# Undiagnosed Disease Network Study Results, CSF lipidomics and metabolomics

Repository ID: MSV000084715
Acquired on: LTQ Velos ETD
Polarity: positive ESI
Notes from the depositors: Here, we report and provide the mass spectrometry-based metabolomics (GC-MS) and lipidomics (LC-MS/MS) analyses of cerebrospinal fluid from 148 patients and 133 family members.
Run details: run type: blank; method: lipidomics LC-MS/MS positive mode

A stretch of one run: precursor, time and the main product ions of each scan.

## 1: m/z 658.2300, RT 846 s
595.0811,100%; 594.2393,15%; 357.0370,11%; 373.0413,11%; 641.4270,10%; 447.1370,10%; 371.0377,9%; 354.9790,6%
579.0913,6%; 445.1505,6%; 356.0209,5%; 372.1400,5%; 446.2377,4%; 223.0888,3%; 459.1967,3%

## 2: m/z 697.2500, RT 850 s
679.6058,100%; 680.4384,52%; 639.3489,50%; 637.2917,43%; 678.8497,42%; 638.5284,36%; 612.3798,36%; 609.1116,28%
613.0583,27%; 661.1649,26%; 567.3774,22%; 652.8919,21%; 634.8351,21%; 653.9440,20%; 475.0805,19%; 579.2328,19%
615.0074,19%; 355.1210,17%; 569.1553,16%; 565.3354,16%; 595.3020,15%; 371.2357,15%; 311.2970,15%; 448.8247,14%
577.2169,14%; 451.5177,14%; 395.2218,14%; 634.0248,13%

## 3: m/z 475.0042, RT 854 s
172.1158,100%; 116.0531,69%; 475.0038,46%; 173.1193,22%; 174.1120,9%; 117.0563,7%; 118.0475,6%; 458.9760,3%
283.2679,3%

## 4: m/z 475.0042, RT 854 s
172.1435,100%; 457.2790,68%; 419.2433,22%; 173.2168,21%; 417.2054,21%; 415.2405,18%; 458.1894,18%; 456.4157,15%
439.0575,14%; 401.3045,12%; 431.1939,10%; 343.0943,10%; 174.1147,10%; 399.2844,10%; 418.2853,10%; 441.2606,9%
116.1024,9%; 389.9852,9%; 469.4403,8%; 440.4037,8%; 340.3336,8%; 402.9903,7%; 466.2142,7%; 255.1287,7%
388.7650,6%; 416.3396,6%; 341.2594,5%; 429.2317,5%

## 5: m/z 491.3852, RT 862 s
371.1641,100%; 164.9204,89%; 357.1469,40%; 128.9538,30%; 179.9566,21%; 98.9952,20%; 447.0409,18%; 187.9254,18%
446.3752,17%; 336.9841,17%; 140.0983,17%; 303.3404,16%; 120.9819,16%; 356.0652,15%

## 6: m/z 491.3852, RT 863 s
491.3845,100%; 473.2323,75%; 482.7818,53%; 431.3479,37%; 474.3318,32%; 433.0325,29%; 483.4065,26%; 407.0973,12%
371.2282,12%; 403.3206,11%; 456.2696,10%; 283.1424,9%; 406.1387,9%; 361.2110,8%; 434.0917,8%; 475.1949,8%
270.3098,8%; 463.3410,8%; 377.2437,7%; 417.0716,7%; 435.1999,6%; 447.2983,6%; 464.0809,6%; 385.4426,6%
164.9606,6%; 429.1915,5%; 409.1371,5%; 449.2841,5%

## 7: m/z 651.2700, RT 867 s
591.3414,100%; 593.3353,98%; 633.5466,83%; 634.5397,38%; 566.9859,35%; 607.2306,31%; 577.4405,22%; 563.2327,21%
594.0670,21%; 589.0764,20%; 590.6113,20%; 535.1799,20%; 642.9194,19%; 309.2823,19%; 521.2249,19%; 519.4837,18%
465.4755,15%; 619.3294,13%; 461.2212,12%; 587.8815,12%; 483.4973,12%; 575.4346,12%; 615.2695,12%; 475.2617,11%
451.3370,11%; 393.3658,11%; 565.9514,10%; 277.1286,10%

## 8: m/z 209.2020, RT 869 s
191.0468,100%; 148.9727,57%; 167.1044,38%; 139.1270,24%; 152.1909,10%; 100.1390,9%; 151.1342,7%; 153.1581,7%
181.2101,5%; 173.0927,5%; 163.2065,4%; 112.9403,4%; 109.0617,4%; 123.1152,3%

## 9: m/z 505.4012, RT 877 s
496.8368,100%; 487.2015,77%; 488.2010,38%; 497.4569,37%; 445.2510,29%; 447.2794,19%; 385.1793,12%; 469.3738,10%
371.1504,8%; 417.1282,8%; 405.3214,8%; 448.0185,7%; 431.1618,7%; 329.2895,7%; 421.1578,6%; 443.4527,6%
460.9866,6%; 446.2679,5%; 444.5192,5%; 427.2069,5%; 463.3749,5%; 423.0297,5%; 470.1607,4%; 287.1876,4%
375.3047,4%; 357.2144,4%; 365.2238,4%; 225.1102,4%

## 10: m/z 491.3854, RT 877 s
371.1639,100%; 164.9208,53%; 357.1490,28%; 128.9539,27%; 402.9859,25%; 435.1261,20%; 255.1575,13%; 220.7766,13%
352.2627,12%; 477.2353,11%; 462.1592,11%; 169.0873,11%; 224.2156,10%

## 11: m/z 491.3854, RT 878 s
473.2770,100%; 431.2229,70%; 482.8162,68%; 474.1978,50%; 432.9499,50%; 403.0721,39%; 455.0539,28%; 483.4721,27%
371.1388,25%; 407.0327,25%; 417.0684,22%; 391.3232,17%; 361.0156,17%; 433.8470,16%; 414.6664,16%; 456.2261,14%
447.2241,13%; 269.1641,12%; 406.0813,12%; 402.0580,12%; 446.3666,11%; 373.1928,11%; 401.1557,11%; 409.1367,10%
453.7397,10%; 475.0854,10%; 449.1212,10%; 418.1164,9%

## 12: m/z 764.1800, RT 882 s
747.0269,100%; 728.9624,11%; 657.1410,7%; 745.5837,5%

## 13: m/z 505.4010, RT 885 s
497.0213,100%; 487.1826,30%; 488.1846,26%; 447.0778,21%; 445.1173,20%; 417.1902,10%; 469.3158,9%; 283.0374,9%
431.2704,8%; 357.1422,7%; 460.8040,7%; 420.9178,7%; 345.1118,7%; 385.2862,6%; 446.0819,6%; 448.0283,6%
459.3672,6%; 443.0239,5%; 493.9652,5%; 387.2149,5%; 462.0537,4%; 294.8399,4%; 491.8137,4%; 423.0547,4%
405.2744,4%; 463.2756,4%; 444.4058,4%; 388.0803,4%

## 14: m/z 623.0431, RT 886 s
534.9715,100%; 149.0453,27%; 400.9855,11%; 147.0659,9%; 460.9518,5%; 167.0557,4%; 221.0839,3%; 545.2803,3%

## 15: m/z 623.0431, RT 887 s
534.9144,100%; 614.9758,23%; 563.2557,12%; 460.9821,10%; 604.9536,9%; 401.0174,9%; 565.1762,7%; 606.5890,4%
605.6716,4%; 493.2459,4%

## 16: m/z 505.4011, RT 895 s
496.7961,100%; 497.4352,71%; 487.2035,54%; 447.2014,36%; 488.2114,35%; 445.1754,19%; 446.4270,18%; 385.1326,13%
357.2690,12%; 470.1682,11%; 499.2905,11%; 419.7477,11%; 370.8929,10%; 283.0557,9%; 431.1726,9%; 417.0699,8%
475.3012,8%; 442.0522,8%; 421.0495,7%; 477.0511,7%; 469.1472,7%; 444.5091,7%; 404.3551,6%; 462.2320,6%
375.0581,6%; 362.9949,6%; 493.9420,6%; 247.1068,6%

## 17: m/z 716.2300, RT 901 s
355.0706,100%; 237.0800,49%; 341.0186,36%; 429.0898,30%; 359.0295,23%; 281.0518,18%; 371.1024,14%; 223.0641,11%
299.0624,10%; 285.0103,10%; 149.0452,7%; 266.9993,6%; 221.0850,4%; 225.0436,4%; 297.0831,4%

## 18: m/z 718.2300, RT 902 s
357.0688,100%; 355.0709,92%; 237.0799,66%; 356.0716,49%; 431.0875,40%; 343.0165,32%; 341.0186,29%; 361.0273,22%
239.0770,20%; 281.0521,19%; 429.0910,18%; 342.0193,18%; 238.0807,17%; 285.0105,16%; 359.0299,15%; 430.0878,14%
299.0615,13%; 360.0287,12%; 223.0644,12%; 149.0451,12%; 373.1003,11%; 283.0498,11%; 282.0516,10%; 371.1026,9%
266.9995,8%; 225.0456,6%; 301.0601,6%; 372.1039,5%

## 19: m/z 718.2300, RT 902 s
669.1083,100%; 683.1888,43%; 431.0705,35%; 447.1019,25%; 430.0858,16%; 429.0857,15%; 653.0078,13%; 668.0416,12%
445.1130,11%; 373.0926,10%; 446.1144,9%; 371.1145,9%; 357.0448,8%; 372.1078,7%; 355.1082,7%; 521.1076,5%
356.0681,4%; 297.0429,4%; 281.0928,3%; 682.3473,3%; 299.0553,3%

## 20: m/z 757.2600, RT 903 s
699.1460,100%; 739.3224,76%; 672.0051,68%; 697.2871,68%; 721.2789,60%; 627.4598,59%; 695.1431,46%; 738.5007,38%
669.3507,37%; 673.1592,35%; 675.0140,34%; 700.0831,30%; 569.2803,28%; 696.6107,27%; 740.4129,24%; 713.3377,24%
643.2861,22%; 641.3936,21%; 639.0521,20%; 694.2216,20%; 704.9613,19%; 637.2880,19%; 283.0962,18%; 439.2814,18%
455.2206,18%; 393.1264,18%; 719.1422,18%; 513.3184,18%

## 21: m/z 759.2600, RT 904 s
699.3531,100%; 741.7120,70%; 741.0229,54%; 674.2233,42%; 742.6475,32%; 701.3156,31%; 504.1418,28%; 629.3918,24%
751.0283,22%; 723.2679,20%; 714.4041,19%; 627.4518,19%; 700.4322,18%; 715.1132,18%; 685.2514,17%; 281.0423,17%
696.4418,16%; 753.8005,16%; 469.4793,15%; 675.1937,15%; 391.2659,15%; 503.1542,15%; 618.9106,14%; 323.1522,12%
282.1566,11%; 441.1846,11%; 433.3717,11%; 370.9619,10%

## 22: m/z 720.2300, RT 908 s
671.1890,100%; 685.2173,42%; 670.5863,30%; 433.0781,28%; 431.1013,27%; 447.1459,18%; 449.1165,15%; 432.0760,13%
448.1066,12%; 373.0852,11%; 655.1796,10%; 430.0808,8%; 357.1525,7%; 372.1476,6%; 375.2069,6%; 359.1088,5%
446.1833,5%; 299.0582,5%; 283.0534,4%; 356.1414,4%; 429.2134,4%; 523.1406,4%; 684.3131,4%; 371.1829,4%
374.2039,3%; 297.0237,3%; 654.3541,3%

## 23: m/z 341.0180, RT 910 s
323.1873,100%; 325.0199,61%; 326.0452,40%; 281.1023,29%; 209.0124,26%; 305.2666,23%; 322.2690,22%; 253.1241,16%
295.1632,16%; 299.1995,15%; 285.3175,14%; 267.1886,14%; 283.1885,13%; 297.1691,11%; 183.0789,11%; 181.1101,11%
165.1120,10%; 211.1260,10%; 197.1854,9%; 123.1545,9%; 327.0145,6%; 235.1812,6%; 199.0381,6%; 227.1174,5%
195.0586,5%; 309.3337,5%; 279.3051,5%; 217.0981,4%

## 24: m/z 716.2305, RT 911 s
355.0706,100%; 237.0799,64%; 341.0187,48%; 281.0517,28%; 359.0297,25%; 285.0105,23%; 299.0627,19%; 429.0903,14%
266.9997,13%; 223.0643,13%; 149.0452,13%; 225.0444,8%; 371.1007,6%; 221.0843,5%; 207.0328,4%

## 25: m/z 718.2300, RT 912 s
669.0225,100%; 683.1977,37%; 431.1390,29%; 447.1137,21%; 429.1767,14%; 653.2193,11%; 430.1101,10%; 445.0496,9%
446.1375,9%; 371.0999,8%; 373.1720,7%; 357.1250,6%; 372.0941,6%; 521.1942,5%; 355.1193,4%; 296.9473,4%
299.1573,3%

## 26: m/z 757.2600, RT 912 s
739.4497,100%; 699.2124,90%; 672.0988,59%; 738.4653,58%; 697.2494,55%; 669.2734,50%; 721.2982,46%; 740.3336,41%
671.4209,36%; 625.3744,36%; 627.4675,35%; 620.6499,32%; 658.4490,31%; 683.4786,31%; 641.1583,30%; 673.1600,29%
629.0806,29%; 469.2642,29%; 719.2306,28%; 665.9158,26%; 595.3087,25%; 607.7435,25%; 682.5752,25%; 369.3356,24%
696.5545,23%; 330.2200,23%; 609.2956,22%; 675.2841,22%

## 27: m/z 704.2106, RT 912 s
355.0707,100%; 281.0519,35%; 223.0643,35%; 285.0104,31%; 341.0187,29%; 299.0623,21%; 359.0294,19%; 266.9995,16%
225.0440,15%; 149.0453,6%; 207.0326,6%; 429.0897,5%; 371.1028,3%

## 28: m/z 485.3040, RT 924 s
164.9215,100%; 123.0414,68%; 256.2656,67%; 181.0847,61%; 325.1625,58%; 329.1750,57%; 425.1834,55%; 223.0931,55%
353.1934,55%; 195.1002,52%; 239.1259,51%; 253.1429,47%; 209.0791,47%; 132.9865,33%; 368.8763,32%; 344.1895,31%
394.1574,29%; 354.0507,29%; 95.9925,25%

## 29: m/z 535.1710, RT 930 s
526.9161,100%; 517.3403,72%; 475.1940,31%; 518.3151,23%; 477.1075,21%; 526.0867,21%; 499.0607,19%; 447.2350,15%
450.0203,14%; 491.2163,12%; 453.0624,12%; 459.3905,10%; 474.2198,9%; 361.8808,9%; 491.9612,8%; 415.4289,8%
344.2639,8%; 506.3217,7%; 403.1976,7%; 516.2360,7%; 313.2118,6%; 500.1132,6%; 291.0068,6%; 417.2255,6%
335.1234,6%; 431.2022,6%; 430.3396,5%; 339.1711,5%

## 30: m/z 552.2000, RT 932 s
535.4728,100%; 534.4321,43%; 467.0093,32%; 470.3499,32%; 492.2283,21%; 493.3976,18%; 533.6023,16%; 494.2659,14%
495.2834,13%; 496.3237,11%; 516.1426,9%; 543.3065,8%; 469.7353,8%; 479.0092,8%; 464.2452,8%; 509.1665,7%
491.2114,7%; 508.1186,6%; 393.1544,6%; 471.0179,6%; 419.4569,6%; 239.2088,5%; 489.1032,5%; 467.9688,5%
517.2270,5%; 420.3518,5%; 436.5048,4%; 209.1264,4%

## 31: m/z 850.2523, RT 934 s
355.0705,100%; 341.0191,40%; 359.0302,29%; 281.0518,26%; 285.0104,24%; 299.0621,16%; 149.0458,14%; 223.0642,13%
266.9998,9%; 429.0871,7%; 609.1992,6%; 697.4517,5%; 834.8243,5%; 170.1957,5%; 384.6678,5%; 648.1779,5%
380.1864,5%; 162.0465,5%; 567.6876,4%; 372.7958,4%; 102.0377,4%; 449.2149,4%; 449.2368,4%

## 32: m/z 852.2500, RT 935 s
817.2020,100%; 816.3192,22%; 355.0946,21%; 357.0535,15%; 356.0385,10%; 371.0969,10%; 505.1147,8%; 447.0741,8%
579.1550,8%; 373.0512,7%; 445.1043,6%; 429.0448,6%; 446.1194,5%; 372.0714,4%; 504.1418,4%; 431.1528,4%
430.1064,4%; 281.0417,4%; 503.1287,4%; 801.0497,4%; 521.1150,4%; 578.1171,3%; 595.2117,3%

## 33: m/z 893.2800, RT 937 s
448.9774,100%; 835.2819,48%; 833.0793,47%; 541.2512,42%; 808.3871,41%; 874.6901,38%; 875.5843,36%; 807.5244,35%
447.1042,29%; 741.3593,27%; 597.4099,26%; 857.4481,24%; 805.5993,23%; 777.5703,23%; 855.5424,21%; 523.1466,20%
557.2177,19%; 819.1328,18%; 844.3760,18%; 863.3260,17%; 876.4635,17%; 759.5941,17%; 830.0589,16%; 763.5369,14%
812.8218,14%; 635.6157,13%; 846.9450,13%; 299.0080,12%

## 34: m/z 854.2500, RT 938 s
819.2079,100%; 818.4128,23%; 357.0326,18%; 447.2047,9%; 355.1569,9%; 358.0904,8%; 356.0663,8%; 373.0878,7%
817.0972,6%; 581.1246,6%; 431.1985,6%; 505.2083,6%; 449.1511,5%; 372.1160,5%; 523.0516,5%; 371.1120,5%
359.0833,5%; 506.1395,4%; 448.0891,4%; 430.1091,4%; 507.2169,4%; 446.2095,4%; 283.0413,4%; 580.0964,3%
579.2023,3%

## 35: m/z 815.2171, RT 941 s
738.2934,100%; 355.0024,82%; 797.0040,62%; 730.2107,42%; 733.3382,32%; 736.8315,29%; 513.2880,28%; 622.1789,27%
755.3139,24%; 469.4439,23%; 757.0152,22%; 455.1176,19%; 797.9484,18%; 353.0850,18%; 685.4415,17%; 571.1046,17%
671.4482,17%; 556.1508,15%; 411.3422,14%; 716.9856,13%; 423.1721,13%; 732.4863,13%; 562.1415,13%; 385.1467,13%
697.1830,12%; 473.1927,11%; 634.5883,11%; 613.5866,11%

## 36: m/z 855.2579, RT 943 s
821.1449,100%; 820.1840,17%; 358.0798,10%

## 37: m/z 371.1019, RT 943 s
285.0105,100%; 266.9997,60%; 355.0708,45%; 281.0516,13%; 299.0623,7%; 149.0449,7%; 268.9792,5%

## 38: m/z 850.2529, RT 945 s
355.0706,100%; 341.0183,38%; 281.0522,29%; 285.0110,28%; 359.0282,19%; 299.0632,16%; 266.9999,12%; 223.0643,12%
429.0898,10%; 149.0445,9%; 693.5623,7%; 763.6480,7%; 355.1173,7%; 371.1017,6%; 558.5989,6%; 109.9237,6%
430.0376,6%; 647.1647,6%; 344.9748,6%; 145.8665,6%; 102.0558,6%; 450.3290,5%; 390.3137,5%; 355.7170,5%
405.0458,5%; 224.9859,5%; 240.2861,5%; 250.0262,5%

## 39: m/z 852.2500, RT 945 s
817.1013,100%; 355.0343,20%; 357.0937,14%; 579.0850,11%; 356.0005,9%; 447.1118,9%; 815.9044,8%; 445.1991,7%
371.0367,7%; 431.1711,7%; 505.1925,6%; 372.9925,6%; 429.0796,5%; 503.0650,5%; 280.9929,5%; 372.1039,3%

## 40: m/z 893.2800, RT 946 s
449.1007,100%; 557.2607,60%; 541.0388,23%; 808.0559,21%; 806.9749,18%; 579.4022,17%; 543.4309,16%; 866.4209,15%
880.5322,14%; 281.1903,14%; 630.3705,13%; 367.1881,12%; 356.2661,9%; 667.0831,9%; 555.5154,8%; 876.5629,7%
788.3958,6%

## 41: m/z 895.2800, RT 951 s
810.0770,100%; 835.2197,72%; 876.6696,59%; 819.1868,54%; 757.6466,52%; 877.5364,50%; 449.3529,48%; 535.4675,46%
832.9337,44%; 388.0571,44%; 496.9595,44%; 598.5216,42%; 860.3141,40%; 717.1121,39%; 651.3314,38%; 583.3950,37%
836.0413,37%; 791.4980,37%; 836.7928,35%; 652.1550,35%; 887.2504,34%; 469.2711,32%; 795.1337,32%; 777.3012,30%
635.7357,29%; 407.1828,28%; 552.1542,27%; 787.8179,27%

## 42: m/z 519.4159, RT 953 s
255.1195,100%; 181.0856,74%; 109.1025,73%; 172.9326,66%; 454.3759,64%; 441.2274,63%; 439.8141,61%; 327.7951,59%
140.0108,57%; 138.8960,55%; 216.8911,51%; 124.9874,49%

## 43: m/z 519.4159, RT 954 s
501.1226,100%; 461.1671,61%; 459.1661,45%; 502.1667,38%; 475.1169,29%; 435.0207,25%; 445.2612,20%; 503.1655,19%
460.1845,19%; 487.2756,18%; 482.9887,16%; 387.1507,15%; 434.0036,14%; 510.8124,13%; 327.2330,12%; 443.2856,12%
419.1895,11%; 431.4438,11%; 484.1399,10%; 313.2151,10%; 356.9319,9%; 421.1891,9%; 513.8987,9%; 462.0462,9%
463.2767,9%; 389.3408,9%; 333.0679,8%; 357.8597,8%

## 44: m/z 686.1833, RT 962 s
355.0711,100%; 281.0522,59%; 223.0645,57%; 299.0627,36%; 285.0107,17%; 429.0902,17%; 225.0437,16%; 341.0190,14%
267.0000,9%; 359.0300,8%; 207.0332,7%; 297.0831,6%; 371.1019,4%

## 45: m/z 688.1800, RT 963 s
357.0687,100%; 355.0711,83%; 223.0644,79%; 281.0522,67%; 356.0714,52%; 283.0490,42%; 299.0620,35%; 225.0566,30%
282.0523,25%; 301.0609,24%; 431.0885,23%; 224.0647,22%; 285.0111,20%; 300.0627,14%; 343.0162,14%; 287.0074,12%
341.0181,11%; 267.0010,10%; 361.0270,10%; 207.0330,9%; 429.0904,8%; 286.0115,8%; 268.9952,7%; 342.0213,6%
149.0451,6%; 227.0400,6%; 359.0284,6%; 297.0844,6%

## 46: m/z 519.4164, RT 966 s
501.2816,100%; 459.1299,63%; 461.0918,59%; 502.3848,50%; 503.2639,28%; 433.8624,24%; 443.2567,23%; 281.1848,22%
483.1758,21%; 477.1389,20%; 513.7254,19%; 460.0716,19%; 431.1438,19%; 475.0310,17%; 476.0616,17%; 434.9937,16%
473.2328,14%; 445.2538,14%; 392.9611,14%; 462.0907,14%; 295.1555,13%; 365.2348,13%; 437.0319,12%; 387.1799,12%
399.0686,11%; 419.1984,11%; 313.2752,11%; 237.2582,10%

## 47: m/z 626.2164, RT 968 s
355.0709,100%; 223.0642,37%; 281.0520,32%; 299.0625,22%; 285.0107,21%; 341.0185,21%; 359.0301,14%; 266.9996,11%
225.0429,10%; 371.1025,6%; 149.0447,6%; 429.0921,6%; 207.0329,5%; 283.2634,4%; 297.0846,4%

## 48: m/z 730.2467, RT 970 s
355.0708,100%; 341.0187,56%; 359.0298,32%; 281.0520,24%; 285.0107,22%; 429.0899,18%; 299.0624,16%; 223.0644,15%
266.9997,13%; 149.0453,11%; 225.0435,10%; 221.0847,8%; 251.0963,6%; 371.1027,6%; 207.0325,4%

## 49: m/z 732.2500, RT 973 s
669.1012,100%; 431.0396,36%; 668.0551,19%; 430.0216,18%; 447.0610,16%; 429.0371,14%; 653.1208,11%; 357.0632,8%
373.0417,7%; 697.1770,7%; 445.1190,7%; 521.1412,6%; 355.1323,6%; 371.1196,5%; 356.0134,5%; 446.0854,4%
652.2745,4%

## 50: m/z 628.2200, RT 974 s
373.0856,100%; 447.1014,50%; 371.1530,48%; 372.1373,26%; 521.1250,15%; 357.1950,15%; 445.0994,14%; 446.1848,12%
611.6111,9%; 355.1833,7%; 568.1847,5%; 356.0728,4%; 223.2067,4%; 520.2224,4%; 610.4281,4%

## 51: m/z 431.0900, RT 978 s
343.0166,100%; 361.0273,65%; 149.0453,23%; 341.0185,19%; 342.0193,19%; 431.0879,18%; 360.0305,12%; 359.0296,12%
151.0420,8%; 147.0661,7%; 326.9859,4%; 225.0432,3%
